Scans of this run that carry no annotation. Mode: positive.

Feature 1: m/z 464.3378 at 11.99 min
447.1586,100%;408.2099,83%;419.3647,47%;243.1857,38%;446.2347,38%;
387.2889,22%;409.2646,19%;217.2499,16%;298.1272,13%;405.3367,13%;
401.3800,13%;145.0412,12%;123.1593,9%;285.2679,8%;121.0787,8%;
187.1688,7%;219.2552,7%;133.1143,7%;159.1257,7%;383.4202,7%;
297.1206,6%;267.2243,6%

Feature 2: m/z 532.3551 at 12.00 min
375.1720,100%;431.2344,80%;487.2967,28%;532.3546,5%;319.1088,4%

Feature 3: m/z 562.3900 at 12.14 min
487.3813,100%;517.2182,80%;544.2852,56%;449.1719,48%;545.3607,31%;
518.1898,21%;499.4265,18%;329.3768,9%;506.3629,9%;494.2023,9%;
505.3635,8%;553.1848,7%;504.4409,7%;500.1188,6%;475.2722,6%;
461.3938,6%;164.8959,5%;293.2258,5%;430.3789,5%;369.2310,5%;
485.4990,5%;433.4233,4%

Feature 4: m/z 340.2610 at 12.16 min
322.2861,100%;295.1496,99%;323.1994,33%;298.9483,13%;267.1992,13%;
278.0869,13%;266.2656,13%;304.9691,12%;155.1966,11%;295.9129,10%;
277.2903,8%;248.2187,8%;283.1281,8%;325.3112,8%;291.8958,8%;
284.0344,8%;152.0883,8%;263.1838,7%;303.9019,7%;125.1465,7%;
193.1815,7%;298.2290,6%

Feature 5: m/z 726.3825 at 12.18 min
708.4775,100%;541.5135,40%;597.4581,37%;585.4388,31%;709.2920,29%;
668.4816,26%;628.6479,24%;645.4106,21%;706.0291,19%;364.3683,18%;
667.4510,18%;271.0948,17%;681.4580,17%;639.4630,17%;652.3927,16%;
549.1948,16%;682.5947,15%;365.2460,14%;557.3800,13%;220.1711,13%;
671.3492,11%;617.5430,11%

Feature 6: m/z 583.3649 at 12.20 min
565.3604,100%;525.3592,69%;538.3146,62%;482.2562,39%;523.4437,24%;
502.4434,23%;566.4633,19%;510.3350,18%;422.2537,16%;513.3152,15%;
537.2997,12%;194.9759,12%;564.7068,11%;481.2796,11%;542.4456,10%;
574.5023,10%;449.3564,9%;509.2166,9%;497.1643,9%;235.1065,8%;
409.9500,8%;279.0487,8%

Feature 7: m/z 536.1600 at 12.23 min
299.0614,100%;281.0511,75%;149.0446,61%;415.0366,45%;344.9769,20%;
221.0826,16%;435.2483,13%;359.0300,11%;378.1796,11%;341.0172,9%;
239.0981,7%;366.8184,6%;292.9414,6%;103.9370,6%;213.7789,6%;
115.0086,6%;519.2606,6%;518.6679,6%;400.9141,5%;512.7745,5%;
460.7985,5%;195.9903,5%

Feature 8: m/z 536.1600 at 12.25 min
519.1525,100%;490.3386,42%;503.1349,36%;281.0113,23%;491.3345,19%;
434.2705,8%;489.3497,8%;518.0687,4%;433.3488,4%

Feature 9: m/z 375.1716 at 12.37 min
319.1095,100%;375.1723,53%;263.0468,52%

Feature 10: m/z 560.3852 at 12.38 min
515.4020,100%;487.2923,82%;543.3746,37%;497.6587,36%;388.3841,27%;
389.3517,20%;273.1748,16%;403.0881,16%;496.7686,15%;397.1348,15%;
378.7557,14%;504.1796,14%;531.6124,14%;367.1872,13%;266.1808,12%;
490.9659,12%;227.0855,12%;400.4219,11%;461.2991,11%;319.0095,10%;
429.3476,10%;387.3524,10%

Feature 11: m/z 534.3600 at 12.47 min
433.2404,100%;377.1782,90%;376.1753,71%;432.2382,37%;489.3039,34%;
375.1703,12%;431.2317,9%;534.3558,8%;488.3002,5%

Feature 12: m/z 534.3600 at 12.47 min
489.2961,100%;488.3541,29%;433.2588,18%;432.2662,10%;489.9112,4%

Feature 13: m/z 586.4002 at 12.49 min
487.3131,100%;569.5765,23%;431.2498,18%;526.3652,17%;568.4552,12%;
541.5049,10%;545.3815,8%;523.5244,5%;488.3953,5%;525.5562,3%;
505.4823,3%

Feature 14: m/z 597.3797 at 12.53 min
579.4280,100%;552.3448,99%;580.2885,69%;454.2309,43%;536.8699,39%;
534.3824,39%;521.5562,35%;553.2806,32%;492.3055,31%;585.3925,31%;
539.2356,29%;498.3747,29%;541.2495,28%;355.1034,27%;433.7787,26%;
496.3243,26%;422.1826,26%;556.1327,24%;237.0405,23%;523.3204,22%;
516.9278,21%;569.8703,20%

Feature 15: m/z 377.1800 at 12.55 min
377.1785,100%;321.1152,77%;320.1127,31%;265.0524,15%;264.0500,11%;
263.0467,4%;119.0855,4%;319.1078,4%

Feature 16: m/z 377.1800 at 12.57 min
321.1402,100%;320.1128,40%;359.3110,7%;319.1501,5%

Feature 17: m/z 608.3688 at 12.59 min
591.4249,100%;563.4673,82%;553.2100,70%;507.3730,57%;548.2276,46%;
562.7645,44%;545.4236,43%;473.4008,36%;590.5494,35%;550.5248,35%;
478.3182,35%;423.3916,33%;532.3177,32%;546.7940,32%;589.7999,30%;
521.3609,30%;572.6215,29%;508.4928,26%;566.2413,24%;504.4122,24%;
335.3064,24%;564.4316,24%

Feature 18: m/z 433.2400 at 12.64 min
98.9842,100%;377.1783,15%;210.9500,11%;321.1146,9%;320.1131,7%;
208.9529,6%;244.9971,5%;376.1745,5%;147.1167,3%

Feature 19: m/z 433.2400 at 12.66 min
377.1830,100%;320.9304,37%;376.2415,22%;322.9064,21%;415.2880,7%;
318.9369,6%;289.1451,4%;321.9208,4%;388.3016,4%;275.1823,4%;
375.2611,3%;209.0778,3%;397.2345,3%

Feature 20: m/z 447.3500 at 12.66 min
149.0233,100%;391.1649,80%;335.1060,32%;297.1282,27%;343.0111,24%;
326.2919,22%;361.0225,22%;410.4200,18%;114.0597,16%;233.9713,16%;
146.9799,15%

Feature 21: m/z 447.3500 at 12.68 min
289.1642,100%;431.0963,81%;391.2731,34%;307.2340,31%;99.1202,23%;
429.3208,17%;402.4817,10%;149.0117,10%;297.1890,9%;288.1296,7%;
343.1606,5%;387.3969,5%;390.1199,4%;432.2003,4%;411.3846,4%;
403.3186,4%;384.3858,4%;415.3742,3%;389.1321,3%

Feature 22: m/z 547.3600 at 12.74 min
502.2589,100%;530.3694,27%;529.3143,19%;538.5243,17%;362.2704,7%;
488.4110,6%;487.3362,6%;405.3446,5%;489.3623,4%

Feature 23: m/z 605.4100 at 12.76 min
547.3367,100%;546.3816,16%;560.3610,9%;265.1907,5%;361.2742,3%

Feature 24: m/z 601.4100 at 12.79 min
584.5037,100%;583.3436,70%;452.2541,38%;538.4440,32%;502.2413,30%;
545.2471,27%;556.4200,23%;516.2170,23%;451.3362,21%;595.4248,21%;
503.4256,17%;405.3609,16%;543.4400,14%;341.3783,13%;450.2644,12%;
455.7925,11%;525.1626,11%;406.4824,10%;313.2684,10%;500.1146,10%;
555.4865,9%;449.3032,9%

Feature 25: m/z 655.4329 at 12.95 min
599.3919,100%;597.4362,83%;637.4012,73%;545.4971,68%;607.3008,55%;
341.4072,47%;610.4833,39%;579.4558,39%;371.3049,29%;328.7346,26%;
516.4036,25%;619.2483,25%;470.4296,21%;638.4063,19%;593.1334,18%;
574.3668,18%;215.1624,15%;251.2655,15%;541.4248,15%;583.8390,15%;
469.5155,15%;581.5626,15%

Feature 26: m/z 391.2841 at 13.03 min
279.1011,100%;148.9489,91%;113.0391,39%;261.0882,22%;166.9676,19%;
373.3175,10%;346.1295,4%

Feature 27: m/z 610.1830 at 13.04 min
355.0697,100%;221.0842,28%;285.0097,27%;299.0618,18%;281.0513,17%;
149.0448,16%;400.9840,13%;239.0947,12%;415.0368,10%;418.9950,6%;
266.9990,5%;344.9762,5%;425.3272,4%

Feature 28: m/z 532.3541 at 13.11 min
375.1720,100%;431.2345,78%;487.2970,27%;532.3541,5%;319.1093,4%

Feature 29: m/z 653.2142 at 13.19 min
635.4195,100%;468.4691,32%;577.3167,24%;341.3373,20%;636.5131,19%;
342.3011,18%;595.4331,18%;607.8379,15%;597.3390,14%;590.4238,13%;
467.4767,11%;293.2076,10%;559.4131,10%;593.3121,9%;195.0608,9%;
592.4400,8%;369.3444,8%;550.3824,7%;237.0964,7%;564.3024,7%;
574.4723,7%;367.3338,7%

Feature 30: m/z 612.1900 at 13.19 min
279.1140,100%;357.0671,94%;285.0095,84%;287.0062,71%;149.0446,66%;
221.0833,61%;355.0699,58%;223.0510,57%;286.0089,36%;299.0609,36%;
402.9821,35%;356.0710,34%;301.0586,33%;281.0512,31%;223.0813,28%;
420.9918,22%;239.0949,21%;222.0851,17%;215.1423,16%;282.0517,16%;
346.9731,15%;266.9988,14%

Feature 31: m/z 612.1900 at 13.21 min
595.1849,100%;357.0685,18%;356.1031,10%;355.0643,9%

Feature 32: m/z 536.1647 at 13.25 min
299.0620,100%;281.0513,82%;149.0449,57%;415.0367,46%;344.9764,23%;
359.0287,16%;221.0844,14%;223.0637,11%;167.0554,11%;341.0181,10%;
326.9660,7%;239.0946,6%;147.0658,5%;225.0434,4%

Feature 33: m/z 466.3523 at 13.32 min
466.3478,100%;421.1746,15%;434.1648,14%;388.1476,10%;448.2472,10%;
245.1519,9%;449.1493,9%;410.1471,8%;407.3820,7%;403.1908,6%;
389.2460,5%;422.3368,4%;123.0170,3%;144.9663,3%;305.2596,3%;
409.1593,3%;109.1387,2%;423.3614,2%;151.0805,2%;132.9309,2%;
408.4733,2%;147.1510,2%

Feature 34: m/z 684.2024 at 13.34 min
359.0283,100%;341.0174,70%;149.0448,55%;285.0096,50%;225.0426,43%;
221.0838,40%;355.0697,25%;299.0614,23%;400.9841,19%;239.0946,17%;
281.0512,14%;167.0553,13%;324.9858,13%;223.0635,10%;418.9966,9%;
266.9983,8%;147.0659,5%;207.0319,4%;342.9981,4%;209.0085,3%

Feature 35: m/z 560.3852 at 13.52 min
515.3569,100%;403.3619,12%;542.2917,12%;497.3515,9%;321.3278,8%;
543.4180,6%;500.1337,4%;450.3847,4%;435.3881,4%;297.0544,4%;
487.3152,3%;455.2751,3%

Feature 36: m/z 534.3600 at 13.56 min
433.2401,100%;489.3032,85%;377.1781,51%;432.2377,43%;534.3594,40%;
376.1750,39%;488.2980,12%;375.1729,7%;474.8683,6%;431.2360,4%;
195.0034,4%

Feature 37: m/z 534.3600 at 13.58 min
489.3133,100%;433.2737,19%;488.3455,17%;432.3240,7%;490.0412,6%

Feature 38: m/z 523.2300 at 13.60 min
505.3293,100%;504.4054,30%;506.2834,30%;465.2711,28%;478.2309,18%;
460.3248,16%;477.4555,16%;184.0607,11%;463.3493,9%;464.5163,9%;
478.9454,9%;467.3060,8%;392.2331,8%;425.3107,8%;184.9932,8%;
340.1207,7%;337.1620,7%;267.1761,7%;195.0193,6%;438.4467,6%;
420.0785,6%;303.2311,6%

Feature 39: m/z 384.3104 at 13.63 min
339.2318,100%;227.1056,58%;103.0962,15%;175.0881,12%;337.3701,8%;
366.2970,8%;367.3971,6%;321.2254,5%;340.3138,4%;324.2847,3%

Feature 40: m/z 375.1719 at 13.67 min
319.1094,100%;263.0467,68%;375.1722,37%

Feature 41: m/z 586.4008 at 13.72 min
487.3717,100%;569.4569,70%;568.3796,27%;431.2678,20%;523.3210,19%;
505.4328,13%;551.5559,12%;465.4250,11%;526.3678,10%;541.4499,9%;
550.5853,8%;507.4016,7%;375.3364,7%;341.1410,7%;481.6523,6%;
523.9810,6%;444.7396,6%;184.0784,5%;447.2599,4%;545.2162,4%;
337.3047,4%;527.2291,4%

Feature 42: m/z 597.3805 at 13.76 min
579.3678,100%;552.4611,90%;580.3221,63%;534.4277,61%;541.2668,48%;
589.0168,46%;356.2247,39%;531.4436,38%;567.2323,35%;335.2866,34%;
493.3561,33%;355.2448,32%;539.8470,26%;195.0285,24%;506.4585,24%;
538.3162,24%;537.2094,22%;516.4683,21%;521.3480,20%;565.3234,19%;
184.0721,19%;524.3403,18%

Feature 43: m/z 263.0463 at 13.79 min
245.1229,100%;203.0896,20%;149.1077,17%;246.2314,17%;217.1964,17%;
189.1502,16%;160.9715,13%;204.8699,10%;164.9541,10%;146.0136,8%;
163.1402,8%;81.0945,7%;147.0488,7%;177.0148,7%;178.0918,6%;
182.9908,6%;218.1691,5%;247.0394,5%;113.0930,5%;235.2119,5%;
220.8420,4%;153.0042,4%

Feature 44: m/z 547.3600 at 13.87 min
502.3071,100%;530.4316,59%;529.4191,38%;547.3615,23%;487.3215,22%;
488.4171,21%;501.7023,9%;405.4171,6%;528.7314,6%;362.3426,6%;
531.2813,5%;491.1990,3%;184.1000,3%

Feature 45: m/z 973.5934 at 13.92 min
487.3528,100%;375.2081,57%;431.2601,41%;319.0939,7%;263.0851,3%

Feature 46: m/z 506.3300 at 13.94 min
433.2404,100%;377.1792,69%;489.3025,49%;376.1747,44%;432.2373,29%;
464.2313,25%;408.1702,12%;431.2185,10%;184.0709,9%;450.2152,8%;
403.4258,5%;388.2578,5%;382.2693,4%;123.0344,4%;215.8985,4%;
232.7956,4%

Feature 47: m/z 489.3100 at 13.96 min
377.1782,100%;376.1752,63%;433.2411,34%;375.1670,10%;321.1160,9%;
432.2393,8%;320.1126,8%

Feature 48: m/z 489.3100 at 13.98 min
433.2416,100%;432.2925,33%;377.1971,11%;376.2157,6%;433.8923,6%

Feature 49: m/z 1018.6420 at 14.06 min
531.3586,100%;532.3273,86%;1000.7144,31%;878.5337,25%;973.4690,25%;
958.4968,22%;953.1018,19%;798.7062,19%;927.9260,18%;730.0413,16%;
963.4988,15%;933.6184,15%;986.6396,15%;941.6829,13%;896.5042,13%;
740.3114,13%;699.8602,12%;812.3737,12%;285.9769,11%;594.4148,11%;
576.4380,11%;762.7061,11%

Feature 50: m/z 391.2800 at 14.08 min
149.0232,100%;161.0361,17%;167.0337,11%;335.0439,8%;335.1023,7%;
179.0465,4%

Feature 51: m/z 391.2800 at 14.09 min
148.9641,100%;279.0915,92%;113.0780,36%;335.1136,31%;261.0508,23%;
166.9482,16%;71.0797,14%;373.2416,7%

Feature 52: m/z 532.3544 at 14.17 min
376.1750,100%;432.2378,89%;375.1716,51%;488.2996,32%;431.2346,22%;
319.1072,3%;320.1094,3%

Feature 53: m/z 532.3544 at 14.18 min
488.2946,100%;487.3130,21%;432.2371,19%;431.2778,8%;488.9452,5%

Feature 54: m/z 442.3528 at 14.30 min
239.1700,100%;383.2818,88%;397.3120,72%;144.9987,41%;221.1833,36%;
245.1875,34%;263.2173,21%;424.2890,18%;271.1081,17%;379.2572,17%;
270.2914,11%;365.3434,10%;123.0924,10%;425.2621,10%;281.2453,9%;
165.0670,8%;137.1610,8%;109.1068,7%;95.1121,7%;299.2342,7%;
144.1461,6%;151.1974,6%

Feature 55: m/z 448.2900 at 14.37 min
403.2267,100%;242.9587,82%;417.1575,26%;329.0683,11%;402.2747,8%;
146.9567,7%;392.1420,6%;313.3036,6%;243.7329,6%

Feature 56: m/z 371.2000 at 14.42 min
371.1981,100%;215.0829,21%;195.0359,18%;159.0206,13%;101.0598,4%;
116.9681,3%;329.0075,2%;310.9968,2%;165.0311,1%;211.0517,1%;
301.1221,1%;268.9496,1%;271.1460,1%

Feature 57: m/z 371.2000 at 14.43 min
215.0295,100%;158.9334,40%;328.9814,26%;259.1539,24%;355.0442,24%;
353.2480,11%;315.0581,9%;129.0372,9%;241.1057,9%;195.0231,7%;
147.0702,7%;211.0497,7%;164.9291,7%;101.1222,6%;83.0098,6%;
301.1312,4%

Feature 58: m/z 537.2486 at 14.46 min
300.0619,100%;299.0617,84%;149.0448,82%;282.0514,80%;281.0511,79%;
416.0364,71%;184.0732,35%;345.9763,23%;167.0552,19%;415.0365,18%;
150.0439,17%;360.0286,17%;344.9759,16%;221.0840,16%;342.0193,13%;
359.0281,11%;223.0634,11%;327.9648,10%;222.0841,10%;341.0197,7%;
326.9643,7%;147.0659,6%

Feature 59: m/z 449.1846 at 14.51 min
117.0099,100%;243.0180,62%;147.0204,44%;155.0102,38%;118.0133,27%;
244.0215,26%;165.0309,24%;136.9998,22%;314.2763,15%;149.0360,14%;
193.0259,14%;418.1615,14%;213.0069,13%;179.0457,11%;362.0992,11%;
148.0240,10%;211.0359,9%;166.0345,9%;97.0047,9%;98.9841,7%;
313.2754,6%;197.0567,6%

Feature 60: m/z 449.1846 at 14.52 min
242.9608,100%;243.9407,46%;418.1535,34%;313.2569,15%;146.9677,8%;
314.2522,7%;165.0285,3%

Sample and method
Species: Mus musculus
MS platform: LTQ Orbitrap Velos
Study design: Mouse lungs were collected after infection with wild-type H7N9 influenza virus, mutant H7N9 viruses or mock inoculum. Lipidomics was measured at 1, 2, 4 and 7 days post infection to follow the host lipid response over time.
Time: 2 days
Method: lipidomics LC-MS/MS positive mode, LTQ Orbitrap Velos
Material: lung
Data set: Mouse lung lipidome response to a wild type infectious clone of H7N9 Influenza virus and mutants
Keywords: omics, lipidomics, H7N9
